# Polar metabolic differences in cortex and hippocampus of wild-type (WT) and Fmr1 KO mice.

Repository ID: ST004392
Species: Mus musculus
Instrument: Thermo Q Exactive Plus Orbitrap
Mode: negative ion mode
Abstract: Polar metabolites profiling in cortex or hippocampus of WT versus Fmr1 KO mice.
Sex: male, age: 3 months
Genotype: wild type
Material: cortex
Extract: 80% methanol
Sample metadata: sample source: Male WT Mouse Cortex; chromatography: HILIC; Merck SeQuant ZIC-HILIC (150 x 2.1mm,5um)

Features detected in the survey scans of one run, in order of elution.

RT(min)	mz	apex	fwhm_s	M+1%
8.24	124.987	2.2e5	33	-
8.24	215.114	1.5e5	16	-
8.24	88.066	1.5e5	10	-
8.24	88.047	1.3e5	6	-
8.24	203.075	7.5e4	18	-
8.24	358.416	7.3e4	13	-
8.24	138.019	4.9e4	11	-
8.24	241.181	4.3e4	20	-
8.25	402.165	3.5e5	11	-
8.26	88.042	3.9e5	13	-
8.26	113.054	2.5e5	24	-
8.26	795.177	1.0e5	16	-
8.26	346.003	6.0e4	3	-
8.26	220.178	4.5e4	7	-
8.26	145.042	4.4e4	6	-
8.27	346.091	1.4e5	21	-
8.27	304.078	1.2e5	16	-
8.27	346.015	1.1e5	14	-
8.27	346.116	8.6e4	7	-
8.27	538.271	4.9e4	8	-
8.27	429.171	4.7e4	8	-
8.27	669.341	4.5e4	8	-
8.29	276.131	1.5e5	5	-
8.29	341.150	7.8e4	18	-
8.29	407.201	7.0e4	9	-
8.29	403.168	5.3e4	11	-
8.29	385.146	4.3e4	7	-
8.29	285.073	4.5e4	16	-
8.29	386.147	4.3e4	4	-
8.31	298.113	3.4e5	10	-
8.31	139.983	2.8e5	13	-
8.31	337.090	2.8e5	8	-
8.31	275.089	1.3e5	13	-
8.31	146.024	1.2e5	25	-
8.31	336.106	9.3e4	8	-
8.31	102.018	9.1e4	50	-
8.31	514.107	8.8e4	9	-
8.31	125.017	8.2e4	11	-
8.31	86.023	7.3e4	18	-
8.31	164.071	6.9e4	21	-
